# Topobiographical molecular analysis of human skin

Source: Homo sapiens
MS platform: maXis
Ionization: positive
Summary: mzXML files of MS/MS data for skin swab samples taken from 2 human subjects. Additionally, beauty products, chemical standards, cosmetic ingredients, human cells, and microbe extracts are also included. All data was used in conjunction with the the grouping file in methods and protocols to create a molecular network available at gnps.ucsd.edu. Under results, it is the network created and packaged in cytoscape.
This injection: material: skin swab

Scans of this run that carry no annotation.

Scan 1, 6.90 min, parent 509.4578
mz_values: [113.132,117.086,131.070,133.086,134.088,151.096,174.054,177.112,178.112,183.212,221.139,222.139,227.235,228.233,237.226,239.148,240.150,265.163,271.263,283.177,301.297,309.189,315.292,327.201,328.204,353.205,421.346,424.361,425.935,449.778,477.344,485.801,489.350,506.324,507.340,507.395]
intensity_values: [11.8,13.7,10.0,73.8,12.2,5.9,5.9,62.0,5.9,12.5,17.1,11.5,5.9,6.5,6.2,23.7,12.8,9.3,11.5,23.0,7.5,15.6,23.0,100.0,15.6,8.7,8.7,6.5,8.7,4.0,5.6,6.5,5.9,7.2,10.0,7.5]

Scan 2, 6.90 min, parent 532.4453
mz_values: [119.086,133.105,145.010,145.099,149.099,184.216,261.230,296.919,301.215,315.937,329.216,329.657,344.136,355.297,386.148,389.221,403.239,405.217,429.158,447.123,455.243,513.345,515.188,529.447,530.333,530.877]
intensity_values: [63.4,63.4,66.7,63.4,73.3,80.0,76.7,73.3,100.0,70.0,53.3,73.3,66.7,83.4,66.7,63.4,63.4,76.7,63.4,70.0,83.4,63.4,53.3,46.7,76.7,66.7]

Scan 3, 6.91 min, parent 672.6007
mz_values: [105.034,115.071,115.114,117.089,117.115,145.099,163.074,173.153,174.155,175.133,189.146,231.195,233.109,233.176,256.234,289.235,291.218,307.272,347.275,365.129,368.277,381.105,385.383,406.323,407.297,425.315,483.343,513.091,527.001,555.887,583.357,622.678,655.501,656.494,657.507,670.815]
intensity_values: [12.1,6.8,22.7,14.0,8.1,7.1,17.1,100.0,25.2,21.4,7.1,61.5,7.1,12.7,8.1,27.3,17.1,7.5,12.4,7.5,7.5,10.6,7.1,8.4,7.1,7.8,9.6,7.1,9.0,7.1,7.5,7.1,42.9,13.4,18.6,7.1]

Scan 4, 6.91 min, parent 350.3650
mz_values: [107.071,113.137,120.884,123.120,133.085,134.086,141.160,151.096,152.073,152.101,178.999,183.210,230.156,290.060,305.202,329.003,332.921,333.300,334.302,345.853,348.736]
intensity_values: [2.5,3.3,2.9,2.5,9.2,2.6,2.6,100.0,2.9,16.1,2.5,2.5,2.9,3.6,2.9,5.1,2.8,15.7,2.8,3.6,3.7]

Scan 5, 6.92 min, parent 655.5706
mz_values: [113.135,115.111,117.092,121.064,173.153,174.156,175.135,177.114,184.078,231.196,233.176,265.158,289.237,293.197,309.199,311.251,337.104,338.110,339.109,344.217,353.219,365.136,366.130,367.272,367.977,415.260,435.296,435.358,441.252,459.284,460.279,507.262,617.401,641.487,642.486,643.478]
intensity_values: [12.9,30.7,28.4,9.8,79.5,10.7,10.2,19.1,10.7,33.3,25.3,15.6,11.1,12.0,14.2,10.7,25.8,25.3,30.7,10.7,15.6,42.2,14.2,11.6,10.2,21.3,12.9,11.1,13.8,36.0,13.3,11.1,11.1,100.0,40.5,24.0]

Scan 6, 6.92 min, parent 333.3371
mz_values: [105.033,106.035,108.042,119.087,133.086,134.089,137.059,141.162,149.059,150.064,151.097,152.100,178.999,196.002,264.094,295.048,301.110,327.185,331.218,331.294]
intensity_values: [39.5,4.7,3.9,4.5,18.2,4.3,3.7,4.1,100.0,17.6,18.4,6.1,4.5,3.7,5.5,3.7,5.5,3.7,4.3,3.7]

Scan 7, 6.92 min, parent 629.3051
mz_values: [107.087,108.081,137.133,177.113,179.005,186.131,197.013,199.017,201.165,215.141,217.126,238.050,238.225,249.183,255.192,261.124,284.151,297.252,307.174,327.199,337.098,338.100,343.137,373.275,376.242,413.411,450.378,475.256,489.196,536.804,560.431,566.122,608.467,611.440,611.480,627.343]
intensity_values: [67.9,100.0,85.7,75.0,71.4,71.4,82.1,67.9,85.7,78.6,89.3,75.0,89.3,85.7,67.9,67.9,78.6,67.9,71.4,75.0,64.3,78.6,96.4,71.4,85.7,71.4,78.6,75.0,67.9,67.9,78.6,92.9,71.4,92.9,67.9,75.0]

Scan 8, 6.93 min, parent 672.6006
mz_values: [101.092,105.033,115.111,117.090,149.060,159.136,163.073,172.983,173.154,174.157,175.094,183.213,185.096,231.194,232.201,233.174,289.237,307.258,309.224,316.142,337.109,345.221,347.272,348.275,355.280,356.283,365.135,365.179,385.188,520.235,563.429,624.251,653.258,655.494,656.501,657.496]
intensity_values: [9.8,10.1,16.8,15.7,6.4,9.8,19.9,6.1,100.0,16.5,6.1,10.6,6.1,43.9,13.8,14.4,14.1,6.1,10.1,6.4,6.6,6.4,19.7,9.8,7.4,8.8,8.8,6.1,6.4,8.5,6.6,6.4,6.6,41.8,16.5,8.0]

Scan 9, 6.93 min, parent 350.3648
mz_values: [89.115,105.033,127.145,133.086,134.084,141.160,151.096,152.096,153.096,183.208,204.046,207.013,208.136,209.193,210.959,228.242,261.230,270.059,331.261,333.300,334.111,334.301,335.303,339.189,347.721,348.219,348.728]
intensity_values: [3.1,2.9,2.5,26.9,2.6,3.4,100.0,6.0,3.1,2.9,3.5,2.5,2.9,2.5,2.6,3.0,3.0,2.7,2.5,21.2,3.1,8.2,3.1,2.5,3.6,2.6,3.3]

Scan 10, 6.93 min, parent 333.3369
mz_values: [92.058,92.071,105.033,105.088,106.037,119.090,121.927,133.085,141.160,149.060,150.061,151.067,151.095,152.068,152.102,153.095,166.975,168.866,255.039,275.774,278.840,295.095]
intensity_values: [5.6,6.4,41.7,6.2,14.0,6.2,7.0,12.9,6.2,100.0,23.0,6.2,33.1,6.7,5.3,6.2,6.2,5.9,6.7,6.2,5.3,6.4]

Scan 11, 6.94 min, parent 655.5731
mz_values: [115.111,117.087,133.086,173.153,174.153,177.112,217.178,219.132,221.138,231.197,265.165,283.173,287.175,327.221,331.225,337.105,338.106,339.112,347.218,347.279,361.224,365.131,366.130,367.278,368.271,371.226,375.232,410.179,415.252,459.274,460.271,467.323,549.827,634.712,641.483,642.489]
intensity_values: [13.9,7.1,8.4,49.4,12.9,28.7,8.4,8.4,12.6,23.9,8.4,8.7,7.1,7.1,7.1,21.3,27.1,10.0,7.4,7.7,7.1,52.9,10.6,8.1,10.6,7.1,7.1,7.7,10.3,24.8,9.7,7.1,7.1,8.4,100.0,23.5]

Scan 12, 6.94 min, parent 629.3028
mz_values: [105.035,106.034,133.084,149.024,201.010,240.865,260.206,261.108,337.080,337.110,338.106,358.166,399.375,407.064,411.267,416.263,427.357,428.366,434.069,435.088,502.611,504.990,545.332,569.528,577.451,582.329,608.575,612.485]
intensity_values: [83.3,43.8,47.9,39.6,54.2,39.6,41.7,100.0,39.6,33.3,43.8,39.6,41.7,43.8,41.7,33.3,43.8,29.2,54.2,41.7,39.6,45.9,41.7,56.3,41.7,41.7,60.4,43.8]

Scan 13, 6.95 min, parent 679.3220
mz_values: [101.064,162.984,221.140,237.216,243.095,265.175,266.195,337.022,337.104,337.208,338.106,364.982,365.136,366.139,367.139,368.149,369.146,412.276,439.279,467.345,500.416,508.364,511.228,592.865,614.229,619.432,658.498,661.455,663.413,676.453,676.770,677.482]
intensity_values: [2.5,2.4,2.7,2.4,3.3,2.9,2.7,3.4,52.9,2.8,17.4,2.7,100.0,36.0,4.3,4.3,2.7,2.4,2.5,2.4,2.7,3.2,2.7,3.2,3.0,2.3,2.9,2.4,2.2,2.0,2.4,25.5]

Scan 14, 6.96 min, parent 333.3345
mz_values: [105.033,132.091,149.059,150.065,151.095,197.011,279.119,295.042,295.219,313.268]
intensity_values: [32.3,4.9,100.0,7.9,13.1,4.3,4.7,4.3,4.3,5.1]

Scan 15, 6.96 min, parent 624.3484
mz_values: [97.102,105.033,106.038,149.026,150.067,155.086,163.074,164.080,165.079,213.172,221.118,222.129,236.176,239.119,255.230,265.132,285.006,310.185,311.149,315.298,337.106,338.107,338.139,369.135,370.141,427.176,428.173,445.082,445.374,488.172,505.209,558.828,577.427,602.938,620.461,621.449]
intensity_values: [7.7,28.8,13.7,7.7,6.1,6.1,100.0,5.7,7.0,8.0,23.3,7.3,6.7,7.0,8.3,6.1,6.4,6.1,6.4,6.1,31.0,15.0,6.4,21.4,10.5,17.9,13.4,6.7,13.1,7.3,7.7,8.0,7.3,6.4,7.3,19.2]

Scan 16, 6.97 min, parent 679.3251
mz_values: [337.106,338.107,339.106,365.135,366.139,367.141,455.782,677.482]
intensity_values: [48.9,12.7,2.9,100.0,19.3,3.7,2.1,10.0]

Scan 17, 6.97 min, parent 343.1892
mz_values: [105.033,106.037,141.108,142.135,163.075,164.080,165.079,169.122,173.994,181.136,189.157,240.236,243.911,265.022,270.233,291.199,301.669,302.101,303.231,305.150,318.146,321.153,324.189,324.357,340.725,341.226,341.264]
intensity_values: [36.1,4.1,4.7,5.0,100.0,17.8,4.5,5.4,4.3,5.4,6.1,5.0,5.0,4.3,4.7,4.5,6.1,4.3,4.5,4.5,5.0,5.2,4.3,8.3,5.9,4.7,5.9]

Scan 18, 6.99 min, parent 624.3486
mz_values: [105.033,106.037,135.043,162.869,163.075,164.078,165.079,171.043,177.110,188.106,211.133,216.985,221.117,262.130,292.163,301.179,311.216,315.276,328.247,337.107,369.137,389.221,405.373,412.146,412.889,427.175,428.174,429.193,497.308,585.308,595.133,605.327,607.278,619.928,621.446,622.335]
intensity_values: [30.2,2.5,2.0,2.5,100.0,3.1,3.2,2.1,2.4,2.6,2.2,2.3,20.5,2.2,2.6,2.4,2.4,2.5,2.3,6.6,7.5,2.7,2.2,2.2,2.2,6.3,3.7,3.1,2.1,2.2,2.7,2.1,2.2,2.7,3.4,2.3]

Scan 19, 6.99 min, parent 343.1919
mz_values: [105.033,106.038,121.096,123.118,125.091,149.133,155.111,163.076,164.079,293.282,301.179,321.150,321.207,323.080,324.362,325.357,336.201,341.283]
intensity_values: [40.7,10.0,4.3,4.5,4.3,5.0,5.2,100.0,20.5,4.5,4.8,4.8,4.3,8.9,4.5,4.8,4.3,3.0]

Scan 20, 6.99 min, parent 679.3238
mz_values: [105.033,124.081,133.086,145.026,195.145,199.146,210.120,232.127,243.149,265.180,276.158,286.209,308.217,320.173,330.227,337.105,338.106,339.106,356.809,365.135,366.138,367.141,394.302,420.222,434.201,435.321,551.333,569.832,589.412,656.642,666.953,667.982,669.437,675.471,675.974,677.478]
intensity_values: [2.9,3.2,5.1,2.9,3.4,2.8,3.3,3.1,2.8,3.8,3.4,3.1,2.8,3.2,3.3,46.8,15.2,4.8,2.8,100.0,37.0,3.8,2.8,2.8,3.1,2.9,3.4,3.1,3.2,2.9,2.8,3.5,2.8,2.9,4.5,7.1]

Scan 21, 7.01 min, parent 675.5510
mz_values: [133.085,149.060,163.075,337.105,338.110,343.152,360.179,365.136,366.141,657.460,666.960,672.518,673.417]
intensity_values: [2.4,2.4,4.1,43.8,7.8,2.5,2.5,100.0,9.9,2.2,2.8,3.1,2.1]

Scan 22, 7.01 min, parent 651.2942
mz_values: [125.133,131.071,133.086,140.987,169.158,221.137,252.164,252.869,259.180,265.160,285.275,295.685,311.251,319.752,320.672,337.104,338.040,338.108,339.111,339.719,347.704,350.784,366.126,371.784,373.286,410.711,414.207,425.301,463.249,505.285,538.321,610.563,639.359,644.948,645.453,649.390]
intensity_values: [2.5,2.3,4.0,2.4,2.5,3.5,3.4,2.3,2.5,4.0,3.3,2.5,2.4,2.7,3.2,100.0,2.8,20.4,7.2,2.4,2.5,2.9,2.9,4.2,2.8,3.2,2.9,2.9,3.4,2.7,5.2,2.4,2.4,5.7,8.9,4.2]

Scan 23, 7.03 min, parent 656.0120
mz_values: [89.061,111.080,124.077,133.086,171.103,195.098,227.130,243.151,253.036,254.227,262.146,298.277,323.101,328.261,337.097,338.106,339.108,365.134,366.139,386.238,423.329,437.081,600.908,610.052,624.967,625.315,636.245,644.950,647.417,647.458,649.873,652.415,653.328,653.463,653.965,654.467]
intensity_values: [11.3,13.2,12.2,29.6,10.3,10.3,17.8,13.2,9.9,9.9,10.3,11.3,10.8,11.7,29.6,58.2,36.2,43.7,16.4,10.8,9.9,10.3,12.7,11.3,12.2,10.8,10.3,16.4,23.0,10.8,13.2,15.5,11.7,75.1,100.0,37.6]

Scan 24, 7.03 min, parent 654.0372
mz_values: [133.084,155.101,172.126,198.128,199.096,201.131,221.136,273.168,337.104,338.108,339.112,340.105,365.135,367.223,375.685,435.217,533.235,545.796,599.189,633.390,639.439,645.425,651.391]
intensity_values: [3.4,2.5,2.3,2.5,2.2,2.1,2.1,2.1,100.0,23.0,3.3,4.1,4.6,2.1,2.6,2.2,2.1,2.4,2.2,2.5,3.1,2.2,4.0]

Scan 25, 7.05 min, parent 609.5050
mz_values: [102.065,105.039,111.134,117.090,124.084,127.147,133.084,144.068,163.075,164.078,177.112,199.160,267.150,334.185,337.096,369.136,377.208,395.367,396.368,445.379,502.813,523.278,551.188,551.319,596.583,600.922,601.429,603.393,604.411]
intensity_values: [27.6,14.4,19.5,18.4,15.5,14.9,38.5,15.5,35.0,15.5,28.7,23.6,28.2,20.1,25.3,17.8,19.0,100.0,46.0,14.9,27.6,14.4,17.2,17.8,14.9,63.2,79.8,25.3,20.7]

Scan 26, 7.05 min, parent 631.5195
mz_values: [124.066,157.083,189.018,210.890,222.992,243.157,250.126,255.201,261.107,262.110,263.113,291.151,295.161,303.267,321.103,329.295,334.166,337.107,355.278,385.157,397.284,409.123,410.127,507.190,508.206,527.297,556.344,579.325,604.413,622.936,623.444,623.943,625.411,627.475,628.449,629.234]
intensity_values: [4.8,5.5,5.5,6.6,5.9,6.6,4.2,4.4,35.4,11.4,9.9,4.8,4.2,4.6,4.8,4.8,4.4,10.3,4.6,4.2,4.2,28.8,7.7,17.8,7.9,4.8,4.4,4.6,4.6,7.7,10.1,5.5,6.6,6.2,5.5,100.0]

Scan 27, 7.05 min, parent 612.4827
mz_values: [98.105,133.085,158.997,177.117,221.136,287.185,318.188,329.295,337.109,377.211,386.400,395.367,396.369,482.011,494.302,595.317,600.920,601.424,601.928,603.397,603.893,604.401,608.423,609.435,609.939,610.395,610.441,610.942]
intensity_values: [6.1,14.7,6.8,6.8,8.2,6.1,6.3,8.6,9.1,6.5,6.3,60.8,22.1,6.8,6.3,8.2,13.5,24.7,9.6,9.3,10.3,7.9,6.5,96.8,100.0,7.7,56.4,12.8]

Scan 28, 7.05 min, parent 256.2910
mz_values: [95.087,102.096,105.033,158.149,163.074,197.916,215.885,223.206]
intensity_values: [20.4,22.4,21.4,23.5,100.0,19.4,24.5,20.4]

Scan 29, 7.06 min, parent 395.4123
mz_values: [95.090,105.070,109.102,112.995,117.069,131.083,133.098,135.117,139.150,145.101,147.115,151.095,159.116,173.132,177.108,185.131,187.150,191.176,195.123,196.120,199.147,213.164,227.184,241.196,247.251,255.213,256.213,261.254,269.223,275.275,289.289,329.317,356.734,377.327,378.331,389.009]
intensity_values: [11.8,17.9,9.3,8.9,11.8,13.9,34.3,11.1,15.4,35.7,12.9,11.4,28.9,13.6,13.9,18.2,16.8,9.3,100.0,15.7,13.2,17.5,16.1,16.8,10.7,37.1,10.7,12.9,12.1,19.3,13.2,12.1,9.6,41.1,24.6,10.0]

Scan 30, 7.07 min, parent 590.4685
mz_values: [133.084,177.108,230.144,296.098,309.692,328.171,333.186,334.191,337.103,350.769,358.776,377.215,392.751,397.236,433.270,457.344,481.806,483.842,491.252,569.301,570.402,578.908,579.409,579.920,580.414,581.044,581.385,581.883,581.917,587.234,587.423,587.926,588.429,588.924]
intensity_values: [14.4,6.4,6.6,4.5,4.3,4.5,10.0,7.7,5.2,4.5,4.3,9.3,4.5,4.6,4.8,4.6,7.5,4.5,4.6,4.6,5.5,19.8,20.0,12.8,6.6,5.0,17.5,6.2,4.6,4.3,100.0,71.5,26.9,12.5]

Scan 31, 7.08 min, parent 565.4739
mz_values: [102.069,133.087,142.092,175.098,177.113,195.076,230.156,251.122,265.169,283.193,289.164,309.191,331.173,333.190,350.269,351.175,377.210,427.297,427.762,458.793,556.896,557.396,557.900,558.409,559.372,559.870,560.382,561.420]
intensity_values: [15.5,26.8,8.2,10.5,22.5,7.9,9.3,8.2,9.9,8.7,8.7,12.5,9.0,14.0,7.9,7.9,9.3,8.5,7.9,21.6,100.0,52.8,13.4,9.6,19.5,23.9,18.1,8.2]

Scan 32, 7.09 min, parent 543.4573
mz_values: [124.086,131.069,133.086,134.085,135.096,175.095,177.109,221.140,238.152,276.154,327.767,329.297,337.105,365.130,377.215,436.779,437.277,439.247,524.930,526.379,534.881,535.381,535.886,536.380,537.359,537.861,538.361]
intensity_values: [7.6,9.5,28.8,7.6,7.9,10.9,9.8,10.3,10.9,7.6,7.9,10.6,19.8,8.2,7.6,8.7,16.6,9.5,7.3,7.3,100.0,56.8,22.3,7.9,25.0,31.5,17.7]

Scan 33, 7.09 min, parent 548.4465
mz_values: [133.088,144.075,166.092,177.109,221.138,233.079,285.278,337.104,338.102,342.180,353.721,377.210,378.219,421.255,439.248,450.274,525.294,537.364,537.863,538.378,540.922,545.333,545.823,545.875,546.377,546.876]
intensity_values: [8.4,5.4,5.2,7.8,6.3,6.5,5.4,19.7,7.8,5.2,8.4,8.4,6.1,6.9,8.0,7.8,7.4,37.6,28.7,7.3,5.4,8.0,7.3,100.0,83.3,43.8]

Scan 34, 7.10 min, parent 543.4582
mz_values: [133.087,177.109,222.150,285.278,286.286,295.701,333.194,337.102,415.828,436.780,487.321,501.003,519.519,534.884,535.385,535.887,536.388,536.900,537.363,537.863,538.362,540.450,540.523,541.368]
intensity_values: [26.4,21.9,4.9,5.8,6.7,7.4,5.3,9.3,5.1,8.1,5.4,6.0,4.9,100.0,57.8,37.0,7.0,6.0,32.1,16.1,4.9,6.1,4.9,7.7]

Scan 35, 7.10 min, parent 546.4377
mz_values: [102.069,133.084,177.110,199.123,221.138,233.076,289.169,295.680,333.189,337.104,338.110,368.176,377.215,419.225,421.233,439.244,526.368,534.882,535.384,535.885,536.389,537.362,537.865,538.365,543.400,543.900,544.401,544.900]
intensity_values: [6.0,15.8,7.2,5.1,4.3,6.8,7.7,5.9,4.5,15.3,6.3,4.3,4.9,4.8,4.8,6.5,4.7,40.2,37.5,18.8,4.8,32.9,11.6,7.5,81.4,100.0,35.4,10.4]

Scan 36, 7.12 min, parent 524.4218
mz_values: [133.086,144.076,177.116,243.153,244.131,254.147,308.225,329.302,377.216,406.247,414.757,417.240,428.268,463.255,468.849,479.239,512.872,513.372,513.875,514.370,515.349,515.844,516.349,521.386,521.887,522.391,522.889]
intensity_values: [18.7,7.8,7.8,5.6,4.6,8.1,5.6,7.8,10.8,5.3,5.6,5.0,7.1,5.7,5.0,4.7,40.8,37.1,11.5,6.9,32.0,14.0,10.8,100.0,38.8,22.0,9.3]

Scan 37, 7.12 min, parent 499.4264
mz_values: [102.065,133.086,134.094,177.111,221.137,261.111,283.173,285.281,295.681,329.309,333.186,349.772,371.786,377.216,384.227,392.749,395.227,395.720,397.245,437.830,481.260,490.859,491.358,491.500,491.862,492.357,493.335,493.839,494.340]
intensity_values: [11.1,23.6,6.8,10.8,6.8,7.8,5.9,4.9,6.8,8.1,4.6,6.2,6.6,4.9,6.8,9.7,9.3,6.4,5.1,4.0,7.1,100.0,47.6,4.3,16.5,6.4,46.4,21.0,8.1]

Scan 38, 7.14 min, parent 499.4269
mz_values: [102.068,133.087,177.113,197.227,221.135,232.130,261.112,265.162,309.192,328.760,329.305,333.190,349.770,377.210,384.238,384.737,392.749,393.250,395.228,469.348,481.262,482.342,482.846,490.859,491.361,491.861,492.355,492.869,493.334,493.838,494.341]
intensity_values: [4.1,17.0,8.1,3.7,6.7,3.8,5.7,3.9,6.2,3.5,3.8,3.4,5.1,3.6,9.4,5.5,8.7,8.4,8.8,3.8,3.7,6.0,4.4,100.0,75.2,19.7,10.7,6.8,32.4,20.3,8.3]

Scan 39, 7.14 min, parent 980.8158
mz_values: [132.086,252.866,257.953,263.181,285.284,291.185,323.168,330.307,337.113,339.120,349.167,354.956,386.394,387.405,388.399,395.368,396.353,398.236,415.248,468.300,497.281,510.217,590.268,665.393,725.020,781.698,801.668,822.398,947.499,963.675,964.717,965.696,978.703]
intensity_values: [71.8,62.5,68.7,68.7,65.6,59.3,65.6,62.5,59.3,68.7,75.0,59.3,75.0,62.5,56.2,100.0,62.5,81.2,68.7,84.3,65.6,59.3,81.2,59.3,65.6,90.6,65.6,84.3,65.6,46.9,46.9,50.0,62.5]

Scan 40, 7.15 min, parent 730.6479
mz_values: [115.112,157.128,159.144,173.154,174.159,191.164,227.129,227.150,231.159,231.196,232.196,233.178,233.201,251.202,279.239,289.233,290.246,309.227,335.214,347.277,348.276,386.406,389.049,434.081,466.340,479.326,497.268,508.378,541.374,713.546,714.527,715.550,727.174,727.520,728.026,729.008]
intensity_values: [34.4,19.5,15.6,100.0,14.8,21.1,18.0,14.8,14.8,60.2,26.6,31.2,14.8,16.4,14.8,63.3,16.4,35.2,16.4,25.8,17.2,17.2,15.6,23.4,18.0,14.8,16.4,17.2,14.8,76.6,33.6,22.7,18.0,20.3,17.2,15.6]
